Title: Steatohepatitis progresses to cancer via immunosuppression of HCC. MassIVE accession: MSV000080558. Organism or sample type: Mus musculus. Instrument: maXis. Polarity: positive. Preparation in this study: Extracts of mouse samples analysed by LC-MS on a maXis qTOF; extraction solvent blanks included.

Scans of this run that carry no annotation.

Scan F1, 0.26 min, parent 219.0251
84.044 (5), 90.980 (5), 104.107 (10), 112.087 (4), 116.107 (4), 123.091 (5), 129.004 (7), 129.098 (5), 130.003 (4), 130.084 (6), 134.018 (6), 138.056 (4), 142.058 (5), 143.025 (7), 150.012 (6), 154.017 (4), 159.012 (6), 176.041 (6), 183.007 (5), 201.026 (6), 204.115 (7), 219.026 (100)

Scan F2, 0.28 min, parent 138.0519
83.062 (2), 93.046 (3), 95.062 (7), 97.042 (4), 102.092 (1), 110.031 (2), 119.036 (3), 120.040 (2), 121.009 (2), 121.039 (72), 121.062 (12), 122.040 (3), 136.057 (2), 138.052 (100)

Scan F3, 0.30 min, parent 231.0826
84.082 (2), 86.096 (4), 88.079 (3), 100.076 (27), 114.067 (3), 114.087 (2), 116.072 (4), 118.087 (3), 129.097 (1), 130.086 (2), 131.121 (1), 171.074 (5), 171.149 (1), 184.107 (1), 195.073 (2), 196.059 (3), 212.102 (2), 213.089 (2), 213.153 (2), 214.096 (1), 229.154 (3), 231.083 (100)

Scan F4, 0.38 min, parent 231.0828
85.042 (2), 86.097 (8), 96.055 (2), 132.099 (3), 135.063 (2), 137.044 (2), 144.956 (2), 150.052 (3), 151.089 (2), 152.075 (3), 157.097 (4), 158.013 (2), 171.076 (7), 194.804 (2), 195.069 (2), 196.060 (11), 197.061 (3), 203.037 (6), 205.009 (3), 212.091 (2), 213.084 (3), 231.083 (100)

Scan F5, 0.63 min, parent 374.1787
86.098 (15), 96.081 (5), 120.082 (30), 129.101 (5), 132.098 (12), 145.049 (6), 147.108 (9), 166.084 (100), 167.088 (7), 169.155 (5), 172.037 (5), 201.122 (5), 206.994 (5), 215.136 (5), 222.117 (5), 232.079 (6), 241.078 (5), 242.144 (5), 259.089 (5), 286.101 (7), 321.214 (5), 355.175 (5)

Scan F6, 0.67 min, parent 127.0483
82.065 (8), 84.961 (45), 85.079 (7), 86.992 (4), 97.029 (7), 99.043 (6), 108.938 (10), 109.012 (4), 109.026 (6), 110.014 (6), 127.050 (100)

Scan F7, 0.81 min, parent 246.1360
84.962 (13), 86.097 (24), 98.982 (9), 108.052 (10), 116.072 (30), 126.066 (9), 129.134 (10), 132.078 (14), 133.066 (14), 136.074 (11), 143.114 (12), 147.106 (14), 156.049 (20), 156.076 (8), 157.100 (9), 175.116 (9), 182.109 (10), 187.104 (12), 202.125 (13), 213.092 (10), 221.050 (11), 246.133 (100)

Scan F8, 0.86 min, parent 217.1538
80.050 (7), 86.062 (8), 109.063 (7), 112.075 (10), 116.069 (12), 117.074 (6), 118.090 (5), 125.046 (6), 129.088 (5), 132.102 (8), 147.109 (5), 153.069 (5), 153.103 (8), 173.113 (5), 175.091 (8), 181.018 (7), 186.084 (7), 198.112 (6), 207.048 (6), 208.113 (5), 215.234 (7), 217.151 (100)

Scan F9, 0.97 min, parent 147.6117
84.083 (7), 100.075 (4), 102.092 (4), 107.049 (100), 108.055 (13), 108.892 (4), 110.071 (6), 120.080 (6), 121.060 (5), 122.069 (9), 128.962 (5), 130.143 (3), 130.963 (7), 136.049 (10), 136.947 (4), 139.099 (47)

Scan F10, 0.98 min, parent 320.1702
86.097 (21), 98.978 (15), 115.087 (17), 120.084 (17), 127.092 (14), 133.022 (15), 147.079 (18), 173.122 (21), 187.142 (40), 201.122 (22), 203.013 (15), 216.101 (16), 233.140 (15), 258.150 (13), 261.085 (17), 261.117 (37), 267.130 (14), 276.077 (14), 303.141 (17), 318.163 (19), 318.197 (23), 320.169 (100)

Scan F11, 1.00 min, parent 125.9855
84.903 (8), 84.960 (100), 102.973 (14)

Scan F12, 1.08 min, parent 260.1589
84.083 (50), 86.098 (86), 98.978 (17), 110.090 (16), 143.051 (20), 147.078 (64), 148.070 (15), 171.113 (27), 175.117 (14), 185.068 (13), 197.127 (57), 198.150 (13), 207.140 (18), 208.034 (14), 218.965 (17), 229.142 (14), 238.742 (17), 242.150 (61), 243.072 (17), 243.126 (37), 244.136 (21), 260.162 (100)

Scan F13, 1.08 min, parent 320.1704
84.086 (15), 143.115 (10), 148.056 (11), 155.077 (12), 158.119 (11), 175.086 (12), 187.144 (10), 189.122 (16), 190.042 (10), 214.158 (10), 217.091 (15), 233.121 (17), 243.127 (11), 252.920 (12), 261.122 (55), 262.127 (23), 292.044 (15), 301.141 (12), 303.150 (13), 318.157 (14), 318.223 (10), 320.170 (100)

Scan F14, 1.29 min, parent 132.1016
84.961 (33), 86.052 (12), 86.098 (100), 86.996 (10), 101.058 (7), 102.970 (10), 103.054 (25), 104.057 (8), 106.024 (10), 132.099 (78)

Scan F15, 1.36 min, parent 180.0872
84.084 (7), 86.096 (5), 97.065 (5), 121.066 (7), 129.104 (6), 134.992 (5), 135.071 (14), 139.963 (4), 147.045 (5), 147.110 (6), 149.973 (5), 153.005 (3), 157.093 (4), 157.972 (6), 158.072 (7), 158.123 (9), 162.994 (7), 172.089 (5), 172.210 (7), 173.042 (3), 178.097 (9), 180.085 (100)

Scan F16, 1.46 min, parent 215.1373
88.040 (2), 106.962 (2), 108.101 (3), 116.070 (71), 117.076 (6), 125.981 (3), 132.097 (3), 140.085 (4), 143.994 (3), 144.103 (3), 150.055 (2), 156.101 (3), 167.095 (3), 174.035 (3), 174.073 (2), 179.108 (3), 191.974 (2), 192.005 (3), 198.072 (4), 207.787 (3), 208.101 (2), 215.136 (100)

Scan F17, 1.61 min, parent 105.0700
77.039 (6), 79.055 (12), 95.050 (6), 103.046 (5), 105.070 (100)

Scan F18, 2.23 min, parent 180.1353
84.082 (41), 86.098 (16), 87.027 (5), 101.102 (8), 105.033 (21), 117.070 (7), 120.010 (6), 129.102 (14), 132.102 (7), 134.058 (19), 142.061 (7), 147.113 (16), 150.042 (7), 152.065 (6), 157.095 (6), 158.017 (6), 162.056 (7), 165.052 (6), 168.050 (7), 174.108 (5), 175.983 (5), 180.137 (100)

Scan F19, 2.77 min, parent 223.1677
81.071 (11), 81.952 (11), 84.082 (11), 86.098 (16), 95.086 (16), 107.088 (14), 111.105 (12), 120.078 (25), 121.099 (28), 123.116 (16), 146.059 (15), 147.108 (14), 149.006 (11), 163.146 (18), 184.109 (12), 185.110 (11), 190.113 (12), 204.082 (13), 205.155 (15), 208.113 (12), 209.051 (12), 223.169 (100)

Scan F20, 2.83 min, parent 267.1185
86.099 (6), 108.087 (2), 111.084 (2), 120.077 (3), 128.103 (2), 129.101 (3), 129.135 (2), 146.027 (2), 146.098 (4), 166.089 (2), 173.128 (2), 186.043 (3), 193.120 (2), 202.057 (2), 203.044 (2), 220.136 (2), 223.151 (2), 235.150 (2), 257.125 (2), 257.152 (2), 265.114 (2), 267.119 (100)

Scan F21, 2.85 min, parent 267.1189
86.097 (3), 108.044 (2), 114.067 (3), 120.078 (4), 121.085 (6), 130.052 (3), 135.043 (4), 136.076 (4), 139.072 (3), 146.091 (4), 147.043 (3), 214.142 (3), 215.126 (3), 220.128 (4), 223.089 (3), 227.130 (3), 236.133 (3), 247.075 (3), 258.179 (3), 260.154 (3), 265.094 (4), 267.118 (100)

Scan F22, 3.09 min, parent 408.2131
84.046 (17), 86.098 (71), 116.068 (16), 120.081 (71), 130.050 (18), 136.076 (17), 159.089 (19), 166.083 (48), 167.088 (23), 197.129 (25), 201.120 (17), 202.125 (18), 215.137 (83), 216.136 (17), 231.110 (18), 243.135 (100), 261.161 (21), 277.112 (25), 390.206 (27), 406.192 (30), 406.220 (29), 408.215 (57)

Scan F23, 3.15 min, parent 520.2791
86.099 (21), 120.079 (29), 148.060 (9), 159.096 (12), 183.149 (10), 206.115 (25), 212.133 (14), 213.120 (12), 215.143 (12), 257.089 (10), 277.191 (9), 295.110 (10), 373.161 (9), 425.240 (18), 502.250 (15), 517.217 (13), 517.255 (10), 517.285 (10), 518.220 (34), 518.271 (16), 518.768 (12), 520.275 (100)

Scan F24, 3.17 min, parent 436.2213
84.084 (16), 86.097 (32), 120.080 (34), 121.084 (25), 130.051 (20), 147.043 (38), 204.102 (35), 219.144 (17), 243.133 (23), 265.087 (27), 267.092 (18), 267.131 (22), 271.059 (22), 272.064 (43), 292.203 (22), 293.203 (17), 348.120 (27), 349.127 (25), 418.202 (19), 420.199 (18), 434.217 (32), 436.220 (100)

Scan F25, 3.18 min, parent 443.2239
84.083 (7), 86.099 (11), 114.101 (21), 131.128 (7), 185.162 (13), 199.177 (8), 206.119 (7), 213.157 (10), 215.135 (14), 225.090 (27), 227.176 (8), 229.154 (22), 267.095 (6), 285.113 (8), 318.157 (7), 326.243 (20), 425.217 (11), 426.216 (6), 441.192 (10), 441.256 (13), 441.315 (10), 443.225 (100)

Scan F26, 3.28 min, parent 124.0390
123.052 (30), 123.858 (10), 124.039 (100), 124.087 (7)

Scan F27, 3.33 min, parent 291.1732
85.096 (35), 116.070 (32), 126.068 (46), 137.052 (39), 146.060 (38), 162.087 (39), 176.070 (31), 178.097 (30), 191.018 (30), 202.102 (32), 210.043 (32), 218.081 (33), 230.153 (100), 231.153 (49), 233.166 (39), 237.151 (43), 243.087 (31), 257.152 (33), 258.129 (40), 273.144 (52), 275.132 (35), 279.100 (33)

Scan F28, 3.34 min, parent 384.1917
86.100 (42), 116.067 (28), 120.081 (100), 129.102 (29), 130.041 (26), 156.077 (25), 161.109 (23), 166.086 (34), 180.102 (61), 189.124 (26), 191.116 (46), 193.144 (23), 208.922 (30), 219.113 (83), 260.124 (43), 283.061 (45), 303.162 (67), 307.167 (25), 323.092 (27), 360.174 (25), 375.205 (26), 382.204 (27)

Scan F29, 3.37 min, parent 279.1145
84.047 (11), 86.098 (64), 107.048 (12), 119.089 (10), 123.047 (13), 123.115 (22), 131.050 (12), 175.086 (28), 187.072 (14), 191.075 (11), 203.118 (12), 213.056 (12), 223.042 (11), 231.109 (100), 231.215 (11), 232.067 (13), 232.114 (19), 241.178 (14), 245.222 (20), 268.078 (11), 277.104 (18), 279.116 (27)

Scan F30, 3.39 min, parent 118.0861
117.071 (10), 118.086 (100)

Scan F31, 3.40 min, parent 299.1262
86.098 (25), 107.050 (19), 110.072 (37), 117.068 (18), 123.116 (20), 131.087 (19), 133.066 (83), 145.067 (39), 173.050 (18), 180.072 (20), 187.075 (34), 192.100 (33), 205.085 (25), 239.100 (29), 241.126 (18), 255.130 (19), 281.113 (100), 282.115 (59), 283.156 (19), 291.763 (19), 297.137 (22), 297.174 (23)

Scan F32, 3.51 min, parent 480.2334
84.082 (24), 86.098 (57), 91.055 (24), 116.071 (27), 120.078 (32), 128.108 (32), 156.073 (25), 159.091 (26), 188.071 (42), 205.094 (45), 269.142 (28), 318.183 (25), 360.190 (53), 361.197 (40), 392.704 (24), 395.205 (24), 477.199 (29), 477.299 (25), 478.130 (23), 478.202 (50), 478.256 (52), 480.236 (100)

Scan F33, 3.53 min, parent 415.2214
86.094 (21), 107.051 (16), 116.071 (16), 120.079 (14), 137.056 (17), 143.115 (13), 145.074 (14), 218.099 (14), 220.100 (14), 220.127 (14), 237.156 (18), 246.188 (14), 250.141 (17), 267.168 (21), 387.075 (34), 395.206 (17), 404.668 (14), 412.236 (16), 413.200 (17), 413.238 (15), 413.298 (16), 415.225 (100)

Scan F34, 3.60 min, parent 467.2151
86.097 (7), 136.072 (6), 147.113 (5), 190.083 (8), 208.094 (7), 213.123 (6), 225.124 (7), 236.139 (6), 269.165 (6), 304.112 (6), 306.059 (6), 356.214 (10), 426.282 (7), 447.184 (6), 448.236 (8), 449.234 (7), 453.311 (6), 464.251 (7), 465.234 (7), 465.279 (15), 465.333 (6), 467.218 (100)

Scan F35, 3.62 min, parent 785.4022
86.097 (16), 132.085 (46), 181.048 (10), 181.087 (12), 213.118 (24), 242.149 (14), 288.140 (26), 289.140 (10), 387.206 (58), 399.199 (15), 402.208 (10), 414.204 (13), 437.173 (21), 439.184 (10), 445.239 (18), 545.291 (15), 573.285 (39), 574.286 (19), 782.908 (10), 783.384 (19), 783.428 (23), 785.403 (100)

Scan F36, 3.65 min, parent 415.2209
86.102 (20), 120.082 (40), 129.101 (18), 132.100 (23), 137.057 (28), 144.081 (20), 158.094 (25), 159.091 (54), 171.116 (20), 194.082 (22), 231.184 (19), 237.157 (32), 245.188 (18), 247.147 (20), 250.137 (31), 258.162 (28), 267.167 (34), 286.152 (21), 359.186 (27), 385.151 (19), 413.246 (34), 415.224 (100)

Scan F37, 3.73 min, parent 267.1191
82.055 (10), 116.073 (5), 121.041 (5), 138.025 (8), 147.114 (6), 154.115 (11), 187.117 (7), 202.051 (6), 204.996 (7), 221.076 (9), 226.095 (9), 232.128 (6), 232.180 (7), 235.182 (7), 239.144 (6), 242.938 (13), 243.975 (7), 251.125 (8), 251.191 (10), 251.803 (9), 259.186 (11), 267.119 (100)

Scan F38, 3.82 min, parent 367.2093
84.080 (19), 105.111 (11), 116.067 (13), 144.037 (11), 147.082 (17), 160.038 (12), 213.121 (16), 224.161 (11), 229.115 (16), 243.182 (13), 255.171 (17), 257.191 (10), 263.115 (10), 315.705 (10), 315.731 (12), 331.192 (12), 345.127 (10), 351.193 (17), 354.657 (13), 359.154 (13), 365.194 (17), 367.208 (100)

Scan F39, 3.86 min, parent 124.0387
123.055 (15), 123.080 (8), 124.038 (100), 124.076 (12)

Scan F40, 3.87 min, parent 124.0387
79.056 (6), 124.041 (100)

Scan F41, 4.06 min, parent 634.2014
129.102 (6), 174.055 (5), 183.064 (5), 215.109 (5), 283.099 (5), 337.121 (6), 338.251 (7), 431.145 (5), 491.334 (6), 500.205 (25), 502.218 (6), 518.220 (25), 522.250 (6), 536.155 (7), 536.231 (100), 537.236 (26), 538.225 (14), 542.204 (5), 554.251 (9), 555.277 (5), 632.007 (5), 632.315 (7)

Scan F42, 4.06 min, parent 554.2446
83.947 (8), 126.023 (8), 134.043 (8), 137.056 (11), 155.115 (9), 179.068 (10), 217.077 (9), 251.181 (10), 279.175 (8), 419.717 (7), 462.270 (8), 480.273 (9), 488.213 (8), 500.212 (16), 500.289 (9), 502.230 (9), 518.226 (14), 536.237 (14), 542.317 (8), 551.292 (20), 552.307 (10), 554.243 (100)

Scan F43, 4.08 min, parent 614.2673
148.004 (21), 185.130 (15), 199.148 (16), 213.157 (11), 215.137 (11), 227.185 (11), 337.256 (30), 338.258 (17), 395.251 (24), 462.266 (100), 463.270 (30), 464.277 (11), 480.271 (16), 484.242 (14), 498.287 (34), 499.287 (17), 502.258 (30), 520.269 (54), 521.273 (17), 533.313 (20), 538.272 (11), 612.367 (17)

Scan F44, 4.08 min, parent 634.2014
86.095 (8), 136.079 (4), 167.065 (5), 176.119 (5), 272.119 (4), 328.211 (4), 345.070 (4), 345.144 (7), 409.202 (5), 500.216 (7), 501.208 (6), 518.222 (7), 519.241 (5), 520.265 (5), 536.235 (100), 537.238 (34), 538.238 (9), 554.250 (14), 575.279 (4), 618.240 (9), 628.823 (4), 632.330 (6)

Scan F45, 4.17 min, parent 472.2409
120.080 (22), 127.056 (12), 144.098 (11), 147.119 (12), 157.079 (12), 166.090 (13), 168.066 (18), 169.097 (10), 180.100 (100), 181.102 (14), 210.110 (10), 225.122 (13), 245.193 (12), 252.154 (13), 303.165 (10), 347.161 (24), 348.158 (10), 469.286 (13), 469.318 (14), 470.242 (19), 470.303 (13), 472.246 (42)

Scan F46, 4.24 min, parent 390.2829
86.062 (18), 104.072 (42), 106.066 (14), 120.079 (18), 173.122 (11), 195.137 (10), 204.165 (16), 214.124 (10), 247.195 (10), 259.168 (10), 283.229 (10), 291.168 (10), 338.168 (11), 346.219 (12), 354.230 (18), 355.186 (11), 371.257 (21), 372.207 (10), 383.231 (11), 388.180 (11), 388.254 (13), 390.283 (100)

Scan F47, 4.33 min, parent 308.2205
123.080 (14), 136.062 (13), 136.079 (14), 166.087 (23), 172.118 (17), 176.082 (17), 178.130 (14), 181.101 (16), 192.140 (15), 205.100 (18), 219.165 (14), 229.032 (15), 258.046 (16), 276.164 (14), 285.169 (15), 290.213 (34), 291.214 (26), 293.208 (16), 302.199 (19), 306.176 (20), 306.233 (17), 308.225 (100)

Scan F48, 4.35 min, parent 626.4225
86.095 (6), 133.101 (8), 216.134 (10), 226.120 (7), 267.172 (7), 286.181 (10), 293.189 (6), 298.206 (8), 310.214 (8), 311.210 (13), 313.263 (8), 330.226 (9), 337.249 (9), 409.209 (7), 513.326 (10), 586.326 (6), 608.423 (17), 612.304 (8), 623.314 (10), 624.320 (10), 624.363 (6), 626.426 (100)

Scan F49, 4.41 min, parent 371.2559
81.072 (27), 93.070 (25), 95.084 (26), 98.095 (26), 112.117 (26), 119.086 (41), 123.114 (35), 133.099 (26), 149.130 (28), 151.110 (25), 159.110 (32), 177.127 (26), 239.175 (33), 249.182 (25), 261.182 (25), 271.202 (27), 353.244 (50), 355.264 (37), 356.266 (28), 369.169 (25), 369.223 (40), 371.260 (100)

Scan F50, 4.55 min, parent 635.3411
239.117 (14), 337.114 (13), 339.130 (33), 348.204 (15), 358.152 (30), 387.190 (100), 388.197 (25), 462.208 (19), 464.215 (28), 466.231 (71), 467.238 (20), 510.268 (30), 512.282 (20), 513.273 (19), 536.249 (18), 589.299 (40), 591.297 (18), 592.324 (20), 614.383 (15), 632.347 (16), 633.353 (14), 635.340 (31)

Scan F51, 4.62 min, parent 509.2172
86.098 (13), 147.112 (6), 167.083 (5), 171.120 (6), 177.126 (5), 228.152 (8), 240.146 (6), 278.129 (5), 351.278 (6), 353.169 (6), 409.249 (6), 411.248 (100), 412.249 (20), 471.305 (11), 489.314 (10), 492.224 (5), 506.243 (10), 506.292 (7), 506.335 (8), 507.249 (10), 507.293 (13), 507.369 (6)

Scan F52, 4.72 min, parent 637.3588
147.115 (13), 150.136 (13), 167.073 (13), 271.145 (13), 315.118 (15), 331.162 (18), 335.189 (14), 359.165 (16), 372.326 (15), 444.249 (17), 466.229 (65), 467.239 (45), 468.251 (15), 477.198 (14), 513.284 (22), 589.304 (21), 591.316 (100), 592.325 (39), 618.273 (19), 634.292 (17), 634.375 (24), 635.337 (15)

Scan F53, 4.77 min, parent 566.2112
337.254 (6), 353.257 (7), 371.253 (5), 409.204 (8), 427.213 (22), 428.212 (11), 429.222 (6), 445.226 (44), 446.230 (10), 463.232 (11), 509.297 (8), 525.181 (15), 526.184 (6), 527.307 (10), 527.330 (10), 543.195 (100), 544.195 (24), 545.204 (15), 563.253 (6), 563.357 (13), 564.246 (6), 564.310 (9)

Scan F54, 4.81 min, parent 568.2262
393.211 (13), 394.211 (4), 411.218 (46), 412.227 (7), 427.221 (4), 429.229 (21), 430.231 (10), 445.226 (8), 447.241 (29), 448.247 (6), 465.254 (9), 466.254 (4), 509.188 (9), 527.196 (56), 528.196 (14), 529.199 (5), 543.189 (11), 544.198 (6), 545.143 (4), 545.208 (100), 546.210 (34), 547.211 (9)

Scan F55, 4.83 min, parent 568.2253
355.259 (3), 373.269 (2), 393.209 (16), 394.211 (4), 411.222 (44), 412.224 (10), 429.230 (24), 430.229 (8), 447.241 (24), 448.240 (5), 465.253 (10), 491.176 (5), 509.186 (8), 527.197 (52), 528.200 (12), 529.205 (5), 543.195 (5), 545.075 (2), 545.150 (5), 545.207 (100), 546.213 (24), 547.211 (10)

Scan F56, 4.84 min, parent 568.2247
319.170 (4), 355.255 (3), 373.273 (5), 393.207 (18), 394.211 (4), 411.217 (43), 412.220 (15), 429.230 (31), 430.230 (6), 447.240 (27), 448.244 (6), 465.251 (7), 491.181 (5), 509.184 (10), 525.321 (3), 527.198 (65), 528.200 (15), 529.196 (5), 545.208 (100), 546.212 (25), 547.209 (7), 563.222 (3)

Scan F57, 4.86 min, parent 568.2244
185.135 (2), 355.267 (3), 393.210 (26), 394.212 (4), 411.220 (41), 412.222 (12), 413.224 (3), 429.231 (31), 430.234 (9), 447.242 (28), 448.237 (4), 465.250 (9), 491.173 (8), 509.188 (5), 525.323 (3), 527.198 (53), 528.201 (12), 529.197 (4), 543.187 (3), 545.208 (100), 546.214 (20), 547.218 (4)

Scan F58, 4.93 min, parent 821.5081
109.101 (3), 123.117 (7), 171.115 (4), 223.165 (4), 261.218 (10), 262.217 (3), 275.197 (3), 279.230 (82), 280.235 (18), 295.238 (4), 297.242 (52), 298.246 (9), 312.139 (3), 315.248 (10), 331.077 (3), 333.262 (100), 334.207 (4), 334.267 (19), 355.262 (7), 357.269 (4), 373.268 (8), 723.533 (3)

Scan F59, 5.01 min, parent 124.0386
123.043 (6), 124.039 (100), 124.087 (15)

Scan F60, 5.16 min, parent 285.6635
81.071 (12), 145.102 (13), 170.076 (11), 171.081 (10), 173.137 (10), 197.103 (9), 203.061 (10), 206.114 (67), 207.112 (15), 215.116 (22), 224.124 (100), 233.128 (70), 242.133 (60), 251.140 (57), 254.143 (9), 260.146 (44), 263.148 (24), 272.154 (55), 274.156 (20), 281.102 (9), 283.163 (15), 284.151 (9)

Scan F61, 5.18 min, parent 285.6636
81.069 (12), 147.115 (13), 185.102 (10), 190.090 (11), 197.100 (10), 200.107 (13), 203.048 (12), 206.112 (20), 215.121 (54), 224.123 (100), 225.118 (17), 233.130 (87), 235.126 (11), 242.136 (35), 251.140 (57), 254.147 (11), 260.146 (61), 263.148 (15), 269.106 (10), 270.132 (11), 272.159 (26), 274.155 (23)

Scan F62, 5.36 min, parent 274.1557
79.055 (30), 85.067 (42), 129.073 (34), 176.080 (33), 181.122 (33), 191.104 (79), 193.109 (37), 196.099 (34), 209.119 (36), 215.124 (78), 216.125 (41), 224.103 (41), 224.125 (99), 225.131 (53), 227.126 (100), 229.058 (31), 233.124 (64), 242.138 (69), 251.150 (36), 256.266 (30), 263.147 (81), 272.154 (52)

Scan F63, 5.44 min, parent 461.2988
91.055 (7), 128.070 (6), 157.099 (7), 159.114 (7), 180.098 (6), 245.139 (6), 274.141 (13), 275.145 (7), 292.152 (10), 313.196 (7), 337.177 (39), 357.160 (8), 375.227 (10), 382.246 (6), 393.241 (38), 404.236 (6), 405.228 (7), 406.240 (6), 433.311 (6), 458.317 (11), 459.315 (11), 461.300 (100)
